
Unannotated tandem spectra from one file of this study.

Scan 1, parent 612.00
high, > 25 % | 369.0000
mid, 5–25 % | 283.0000
